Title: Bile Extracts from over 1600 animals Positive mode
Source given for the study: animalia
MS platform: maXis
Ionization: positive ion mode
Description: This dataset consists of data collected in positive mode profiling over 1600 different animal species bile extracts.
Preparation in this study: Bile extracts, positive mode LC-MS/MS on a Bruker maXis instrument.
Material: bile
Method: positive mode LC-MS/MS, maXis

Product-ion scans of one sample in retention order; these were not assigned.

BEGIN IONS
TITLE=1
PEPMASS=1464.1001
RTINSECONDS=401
184.0731 999
185.0743 54
198.0903 28
706.5402 156
707.5419 61
728.5145 73
729.5197 44
732.3894 31
732.5537 812
733.4170 22
733.5638 314
734.5601 79
735.5783 24
746.5558 30
754.5340 102
755.5378 51
756.5002 20
756.5450 35
758.5615 108
759.5340 32
759.5748 66
760.5878 67
761.5815 22
780.5546 28
782.5671 24
1460.0737 28
1461.0989 22
1462.0851 34
1464.1118 332
END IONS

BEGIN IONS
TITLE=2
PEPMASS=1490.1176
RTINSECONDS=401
184.0740 999
185.0748 44
198.0920 35
695.4787 33
706.5396 89
707.5378 48
728.5275 68
729.5537 39
730.5120 30
732.5561 564
733.4084 30
733.5581 246
734.5663 63
754.4066 28
754.5309 312
755.4922 84
755.5421 187
756.5413 105
757.5406 38
758.4279 29
758.5718 350
759.4844 29
759.5667 193
760.5095 50
760.5754 165
761.5919 59
772.5895 31
780.5516 93
781.5594 49
782.5734 60
783.5764 32
786.5855 62
1486.0946 98
1487.0889 90
1488.1083 137
1490.1244 419
END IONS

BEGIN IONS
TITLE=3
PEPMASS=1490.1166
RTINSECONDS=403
184.0736 999
185.0784 76
695.4684 32
706.5380 114
707.5426 37
708.5439 25
728.4765 39
728.5279 81
729.5325 29
732.3116 28
732.4252 47
732.5547 709
733.5571 240
734.5392 33
734.5665 37
746.5668 35
747.5184 25
754.5367 312
755.5370 155
756.5466 70
757.5596 29
758.5654 386
759.5731 214
760.5875 209
761.5898 87
772.5815 27
780.5250 64
780.5655 56
781.5469 31
782.5582 59
783.5667 39
786.6019 59
1486.0966 79
1487.0834 123
1488.1112 79
1490.1322 384
END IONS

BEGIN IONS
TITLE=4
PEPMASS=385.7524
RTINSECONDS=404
123.1141 43
125.0016 111
135.1038 52
145.1154 47
163.0171 222
181.0256 107
184.0774 220
189.1143 50
215.1754 61
216.9864 61
219.0846 59
255.2230 47
258.0432 63
293.1836 110
295.1946 80
303.1780 122
304.1793 96
311.1854 999
312.1840 156
313.2063 235
327.1958 67
329.1990 474
330.1963 65
331.2096 472
332.2222 91
333.2097 70
339.2224 225
340.2280 65
353.1862 45
357.2290 145
359.2093 46
END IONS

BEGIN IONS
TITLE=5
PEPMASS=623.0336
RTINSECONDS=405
184.0499 39
184.0735 208
203.0532 44
245.9345 42
265.0121 64
283.0157 203
287.9532 41
289.9392 94
292.9275 41
309.9497 50
311.9465 40
331.9476 129
333.9475 41
341.3026 145
351.9613 62
352.9393 67
357.0555 47
373.9657 49
393.9694 223
395.9634 67
413.9751 150
415.9705 148
443.2519 72
455.9839 233
456.9740 50
457.9841 76
461.2600 67
475.9925 271
476.9952 48
477.9857 330
478.9903 67
540.0065 999
541.0129 119
558.0129 347
559.0281 46
623.0316 995
END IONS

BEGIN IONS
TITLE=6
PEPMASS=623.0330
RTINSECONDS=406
125.9919 59
184.0744 159
204.9722 48
245.9314 49
247.9342 45
267.9370 52
269.9417 46
283.0186 117
287.9473 64
289.9413 98
290.9214 51
291.9445 46
311.9482 57
331.9560 151
341.3018 117
351.9597 126
353.9520 102
373.9658 66
391.9742 56
393.9697 216
395.9685 69
413.9789 143
415.9703 159
416.9545 56
443.2448 103
455.9841 228
457.9848 102
475.9932 286
477.9206 57
477.9914 409
478.9811 49
540.0070 999
541.0084 159
557.9383 49
558.0165 377
623.0309 972
END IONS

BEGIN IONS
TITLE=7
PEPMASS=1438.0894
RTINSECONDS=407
184.0734 999
185.0796 26
703.5705 62
704.5627 24
706.4318 54
706.5374 357
707.4557 34
707.5457 136
708.5432 32
728.5031 39
728.5654 25
729.5298 24
732.5522 452
733.3912 21
733.5627 161
734.5381 45
747.5811 23
754.5343 86
755.5273 64
760.5657 38
780.4868 21
780.5490 51
781.5555 31
782.5709 34
832.5297 22
1436.0941 27
1438.0889 212
END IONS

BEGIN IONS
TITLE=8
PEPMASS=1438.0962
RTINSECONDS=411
184.0741 999
185.0777 65
198.0933 24
703.5286 24
705.6072 41
706.5354 492
707.4322 33
707.5445 195
708.4944 41
708.5347 55
720.5462 24
721.5427 24
728.5127 88
729.5255 23
732.5513 457
733.4631 39
733.5520 169
734.5472 62
734.5881 45
746.5530 26
746.5850 46
747.5861 28
754.5401 82
755.4484 27
755.5444 64
780.5663 49
782.5532 50
783.5449 39
791.6279 26
804.5566 23
808.5872 54
824.5781 27
1435.0734 32
1435.1753 27
1436.0789 25
1438.1029 308
END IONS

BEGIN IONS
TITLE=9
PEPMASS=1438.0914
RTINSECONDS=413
146.9872 26
184.0733 999
185.0754 67
186.0774 30
198.0837 31
703.5788 21
704.5614 41
706.5436 421
707.5500 143
708.5092 34
708.5524 50
720.5546 26
728.5048 39
729.5179 31
730.5303 25
732.5552 369
733.5590 218
734.5494 128
735.5568 21
746.5845 22
754.5290 92
755.5399 42
756.5447 32
758.5605 33
780.5461 44
781.5522 32
782.5613 27
1436.1487 27
1438.0989 239
END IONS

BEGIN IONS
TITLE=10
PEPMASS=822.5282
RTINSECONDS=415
125.0033 37
146.9459 38
146.9811 247
184.0734 999
185.0765 77
186.0636 24
435.1691 27
476.3101 32
478.3473 29
549.4746 61
550.4899 38
571.4176 46
571.4756 113
572.4783 54
637.4887 23
638.5195 31
639.4807 72
641.4999 106
642.5132 74
643.5087 75
695.4054 35
695.4619 124
696.4667 108
754.4667 56
754.5356 202
755.5575 59
756.5432 52
763.4470 44
764.4388 26
764.4956 48
765.4716 59
765.5107 64
765.5606 26
766.4959 31
767.5056 26
820.6010 23
END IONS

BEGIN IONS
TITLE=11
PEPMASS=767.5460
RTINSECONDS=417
146.9833 159
184.0732 999
185.0768 40
549.4819 34
571.4639 42
572.4732 29
583.4670 22
597.4857 53
598.4875 21
695.4682 50
696.4286 22
696.4715 31
707.4562 26
709.4884 20
721.4785 58
722.4871 21
732.5518 22
754.5378 100
755.5281 58
758.5706 36
767.5510 39
END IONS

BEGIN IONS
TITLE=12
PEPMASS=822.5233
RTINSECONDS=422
125.0002 34
146.9824 370
184.0728 999
185.0790 74
186.0754 39
439.1828 22
476.3246 25
477.3175 25
549.4918 76
550.4954 32
571.4660 104
572.4747 59
639.5007 66
641.4227 28
641.5169 108
642.5224 55
695.3878 27
695.4605 121
696.4615 61
697.4742 25
729.5121 21
754.5349 273
755.4631 49
755.5433 91
756.5523 31
763.4766 49
765.5015 60
766.4572 26
766.5129 33
820.5592 25
END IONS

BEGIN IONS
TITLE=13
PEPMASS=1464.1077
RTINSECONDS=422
184.0132 26
184.0734 999
185.0764 52
198.0909 24
706.5430 218
707.5450 77
728.5231 47
729.5193 20
732.5542 730
733.3903 20
733.5552 301
734.4962 31
734.5613 116
746.5585 45
754.5255 57
755.5461 25
758.5690 183
759.5682 67
760.5847 48
1461.1267 28
1462.0770 29
1464.1129 477
END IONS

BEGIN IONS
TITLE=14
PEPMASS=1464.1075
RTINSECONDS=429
184.0731 999
185.0805 41
198.0903 20
706.5388 247
707.5438 93
708.5593 25
732.5527 702
733.5565 307
734.5057 29
734.5658 68
735.5687 27
746.5727 34
747.5691 21
754.5341 42
755.5480 22
758.5724 195
759.5708 100
760.5844 47
780.5534 50
1462.1018 24
1464.1113 604
END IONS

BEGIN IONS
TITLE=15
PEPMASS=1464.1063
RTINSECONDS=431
184.0729 999
185.0770 55
198.0898 24
706.5388 250
707.5413 112
708.5630 30
728.5162 24
732.3975 29
732.5529 698
733.4078 20
733.5561 375
734.5565 75
735.5560 28
746.5806 51
754.5374 48
758.5678 244
759.5687 93
760.5873 62
761.5863 30
780.5477 35
781.5552 23
1462.0630 26
1462.1117 27
1464.1115 641
END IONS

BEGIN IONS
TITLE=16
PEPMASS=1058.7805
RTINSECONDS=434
146.9818 288
147.9868 20
164.9970 23
184.0732 57
549.4836 83
550.4987 35
571.4709 256
572.4707 96
573.4754 40
695.4610 336
696.4683 136
697.4807 35
728.5185 46
729.5269 24
754.3403 21
754.3896 30
754.5370 999
755.3790 25
755.5399 395
756.5336 97
782.5770 21
END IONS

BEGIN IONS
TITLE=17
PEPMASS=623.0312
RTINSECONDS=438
125.9923 66
184.0713 219
204.9752 80
245.9430 45
267.9377 43
269.9401 68
270.9858 45
287.9373 54
288.9380 47
289.9425 115
290.9226 61
292.9211 52
309.9475 55
311.9481 56
331.9553 141
343.1877 52
349.9702 48
351.9512 81
352.9549 42
353.9501 82
373.9707 54
393.9655 249
411.9747 48
413.9594 119
414.9859 50
415.9727 111
455.9825 249
457.9499 42
457.9848 78
475.9892 198
477.9870 445
478.9854 91
540.0056 933
541.0087 157
558.0134 426
623.0284 999
END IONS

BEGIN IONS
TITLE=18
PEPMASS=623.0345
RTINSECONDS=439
184.0742 158
186.9610 57
245.9269 50
269.9402 42
287.9393 69
288.9229 54
289.9460 101
309.9508 43
331.9629 143
333.9396 41
349.9612 61
351.9504 93
353.9536 43
354.9439 43
373.9487 45
391.9763 102
393.9683 213
395.9683 74
411.9771 45
413.9688 184
415.9778 164
455.9209 59
455.9844 159
457.9798 66
475.9920 239
476.9889 61
477.9823 446
478.9571 58
478.9913 54
540.0097 999
541.0026 154
557.9026 48
557.9595 66
558.0156 322
602.0034 47
623.0306 854
END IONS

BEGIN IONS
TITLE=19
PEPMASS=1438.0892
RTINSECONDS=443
184.0735 999
185.0709 63
198.0856 27
706.4104 35
706.5409 449
707.4494 26
707.5400 224
708.5331 45
720.5652 34
728.5337 21
732.5527 436
733.4666 28
733.5602 184
734.5605 56
746.5817 20
754.5394 38
755.5478 23
758.5656 23
780.5326 57
781.5117 29
781.5441 28
808.5885 24
1438.0979 238
END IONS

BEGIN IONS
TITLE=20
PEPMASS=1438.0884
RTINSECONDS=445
104.1110 32
184.0732 999
185.0782 91
198.0859 23
706.3855 32
706.5420 482
707.5433 203
708.5514 47
720.5549 24
730.5374 22
732.5565 465
733.4805 47
733.5627 179
734.5585 51
746.5590 22
754.5339 73
755.5243 21
758.5740 41
780.5538 76
781.5455 71
786.6040 20
808.5776 27
1438.1006 274
END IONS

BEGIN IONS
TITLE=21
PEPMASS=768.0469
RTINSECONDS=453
146.9819 144
184.0726 999
185.0751 55
186.0791 21
571.4703 42
575.5044 30
597.4864 85
598.4795 31
695.4606 42
709.5117 21
721.4786 87
722.4800 42
723.4824 21
754.5327 115
755.5441 50
758.5648 90
759.5710 42
766.5341 34
END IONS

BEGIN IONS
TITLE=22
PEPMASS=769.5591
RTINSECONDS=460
146.9819 129
184.0723 999
185.0762 61
597.4814 61
598.4848 37
695.4635 30
709.5135 22
721.4781 73
722.4814 43
754.5345 63
755.5402 37
758.5668 89
759.5725 51
END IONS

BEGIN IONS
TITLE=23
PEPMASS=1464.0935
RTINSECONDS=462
184.0727 999
185.0761 86
706.5361 293
707.5537 115
708.5167 21
731.5946 26
732.3901 25
732.4512 56
732.5538 435
733.5551 164
734.5521 52
734.5787 60
758.5668 327
759.5220 61
759.5669 118
760.5665 88
780.5516 70
781.5640 30
1464.1129 325
END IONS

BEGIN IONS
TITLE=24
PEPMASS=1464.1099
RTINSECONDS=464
184.0201 21
184.0731 999
185.0740 74
703.5744 32
705.5096 24
706.4519 48
706.5450 251
707.5419 152
708.5547 43
720.4986 23
720.5361 25
731.6006 26
732.5563 523
733.4921 30
733.5564 258
734.5581 45
746.5617 31
758.5692 398
759.5735 126
760.5479 34
760.5901 36
780.5374 45
781.5604 29
784.5345 21
1464.1149 360
END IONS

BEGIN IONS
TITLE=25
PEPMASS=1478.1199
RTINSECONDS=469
184.0739 999
185.0739 63
198.0868 42
720.3724 24
720.4421 62
720.5549 600
721.4811 45
721.5568 260
722.5571 68
732.5460 66
733.5544 31
734.5434 30
735.5696 23
742.5439 24
746.5702 47
747.5666 37
758.3796 28
758.5718 556
759.5744 276
760.5784 134
761.5679 31
772.5871 32
780.5273 29
781.5661 25
1478.1271 619
END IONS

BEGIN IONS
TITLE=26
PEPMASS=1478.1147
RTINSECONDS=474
184.0717 999
185.0783 58
198.0848 22
720.5525 385
721.5552 135
722.4817 23
722.5613 49
731.5918 29
732.5535 256
733.5576 89
734.5654 47
742.5353 21
746.4530 40
746.5735 259
747.5737 142
748.5757 51
758.5662 305
759.4854 21
759.5745 150
760.5756 96
761.5866 28
768.5659 31
780.5557 25
784.5738 21
806.5566 21
1476.1218 27
1478.1245 487
END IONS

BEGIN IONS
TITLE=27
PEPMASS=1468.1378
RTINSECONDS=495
184.0736 920
185.0758 37
706.5388 27
732.5483 73
733.5481 21
734.5684 999
735.5722 450
736.5757 114
737.5766 25
748.5891 46
749.5972 26
760.5847 21
761.5878 22
917.6173 22
1466.1342 85
1468.1487 562
END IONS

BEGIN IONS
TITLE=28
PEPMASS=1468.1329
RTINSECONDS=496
184.0730 828
185.0747 28
706.5329 21
732.5554 32
734.3973 27
734.5695 999
735.5695 433
736.5771 106
748.5898 41
749.5744 28
760.5786 47
761.5895 24
1466.1152 66
1468.1407 454
END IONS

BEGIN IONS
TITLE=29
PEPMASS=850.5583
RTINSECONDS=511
146.9827 999
184.0745 305
265.2512 34
504.3394 41
577.5186 150
578.5316 108
599.5042 305
600.5002 100
601.5163 51
723.3860 32
723.4748 313
723.5054 353
724.4923 199
725.5128 53
782.3896 44
782.4525 61
782.5621 694
783.4484 51
783.5726 402
784.4457 44
784.5670 115
850.5609 40
END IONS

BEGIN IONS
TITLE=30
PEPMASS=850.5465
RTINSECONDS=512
111.1183 34
146.9820 999
147.9536 37
147.9838 51
162.9518 31
164.9956 56
184.0690 238
415.1873 31
467.2571 42
577.5247 243
578.4579 40
578.5258 79
579.5010 31
599.3743 38
599.5026 459
600.4338 46
600.5118 165
601.5156 60
667.4617 32
721.4734 32
723.3578 41
723.4962 459
724.4235 35
724.4903 272
725.5098 68
745.4136 33
782.4262 73
782.5641 753
783.5183 207
783.5709 269
784.5623 108
790.5121 41
791.5186 36
847.5627 38
END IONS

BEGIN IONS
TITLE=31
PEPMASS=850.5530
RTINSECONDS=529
95.0859 27
146.9814 779
164.9917 49
184.0727 117
239.2345 28
265.2427 32
467.1839 24
467.2461 27
526.3210 50
577.4268 66
577.5189 226
578.4688 32
578.5143 82
599.3238 20
599.4999 490
600.4949 164
601.5019 25
723.3419 44
723.4946 526
724.3545 35
724.4285 59
724.4877 195
725.5060 57
726.4947 22
782.2825 25
782.3275 24
782.3685 40
782.5644 999
782.6739 21
783.4010 25
783.5703 512
784.3188 25
784.4949 54
784.5737 96
785.5712 43
789.5341 21
END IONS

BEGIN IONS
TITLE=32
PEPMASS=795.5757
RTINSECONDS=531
146.9821 425
184.0716 999
185.0760 62
186.0762 32
467.2529 26
577.5139 47
578.5178 28
591.5177 29
599.4955 107
600.5034 49
603.5549 26
604.5376 23
611.4851 53
613.5093 30
625.5087 91
626.5137 50
723.4951 141
724.4933 59
735.4976 48
737.5001 60
738.5137 33
749.4996 107
750.5016 62
751.5155 31
760.5333 31
760.5838 37
761.5837 29
773.5211 26
782.5625 380
783.5728 252
784.5786 59
786.6054 52
792.5753 24
795.5665 71
END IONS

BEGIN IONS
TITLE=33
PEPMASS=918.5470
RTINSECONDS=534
146.9821 709
164.9944 125
184.0503 54
184.0702 86
367.2353 36
467.2679 50
524.5750 36
575.5110 38
577.4059 35
577.4611 60
577.5211 133
578.5007 57
578.5545 58
599.3181 37
599.4442 144
599.5001 487
600.4332 50
600.4968 196
601.4258 39
601.5016 80
721.4993 36
722.9087 37
723.2457 36
723.3875 42
723.4946 470
724.4979 149
725.4665 66
756.5485 48
782.5632 999
783.4435 48
783.5740 320
784.5405 73
784.5854 65
785.5731 50
850.5386 36
END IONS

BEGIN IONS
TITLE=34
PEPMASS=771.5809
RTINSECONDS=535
146.9820 113
184.0735 999
185.0764 58
577.5141 34
599.5004 68
600.5070 32
697.4732 23
723.4950 102
724.4979 46
756.5521 60
757.5536 27
760.5859 122
761.5856 55
768.5464 26
END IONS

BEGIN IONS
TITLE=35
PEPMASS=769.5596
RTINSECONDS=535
146.9819 166
184.0732 999
185.0756 49
573.4925 22
577.5209 37
585.4823 22
599.4989 79
600.5037 35
697.4836 38
709.4680 25
723.4083 21
723.4970 116
724.5002 45
756.5493 108
757.5542 39
760.5871 161
761.5925 74
769.5576 25
END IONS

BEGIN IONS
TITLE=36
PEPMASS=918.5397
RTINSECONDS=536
146.9813 599
184.0800 80
188.0074 50
265.2513 45
439.2072 38
549.3527 39
577.4462 44
577.5105 160
578.5221 72
599.4488 162
599.5078 341
600.3951 52
600.5046 164
601.5186 54
723.3724 70
723.4931 515
724.4073 72
724.4988 135
725.4963 75
757.5652 41
782.3061 40
782.3527 81
782.4385 122
782.5669 999
783.4909 113
783.5722 385
784.5826 154
785.5770 76
END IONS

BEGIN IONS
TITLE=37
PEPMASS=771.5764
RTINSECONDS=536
146.9818 152
184.0731 999
185.0790 58
577.5170 31
599.5008 75
600.5059 35
697.4750 30
723.4941 90
724.5002 41
756.5550 59
757.5585 27
760.5866 105
761.5940 52
768.5557 21
END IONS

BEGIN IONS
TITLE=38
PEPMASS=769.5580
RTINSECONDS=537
146.9824 137
184.0732 999
185.0771 54
573.4856 25
577.5153 37
599.5053 69
600.5110 28
697.4828 38
709.4756 24
723.4943 98
724.4961 46
756.5520 90
757.5539 28
760.5870 121
761.5899 55
769.5474 25
END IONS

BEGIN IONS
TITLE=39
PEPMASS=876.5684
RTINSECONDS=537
95.0889 63
119.0926 55
135.1185 73
146.9845 805
184.0453 106
184.0742 404
185.0745 52
467.2497 91
603.4518 114
603.5162 194
604.5372 155
625.5181 537
626.4542 87
626.5157 155
627.5200 106
749.3964 84
749.5122 451
750.1705 54
750.4695 153
750.5161 195
751.4874 111
751.5204 109
757.5142 54
808.5859 999
809.5901 416
810.4952 51
810.5464 92
810.5969 168
END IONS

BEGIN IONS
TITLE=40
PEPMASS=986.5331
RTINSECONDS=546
146.9817 256
184.0726 136
185.0787 46
421.2235 49
432.0888 51
467.2645 58
577.5286 114
578.5037 67
599.4310 52
599.4983 204
600.5189 71
723.4874 300
724.4987 129
725.4101 56
749.4818 59
781.5464 45
782.3571 71
782.5679 999
783.4182 65
783.5698 490
784.5342 108
784.5859 181
785.5776 53
850.5557 76
END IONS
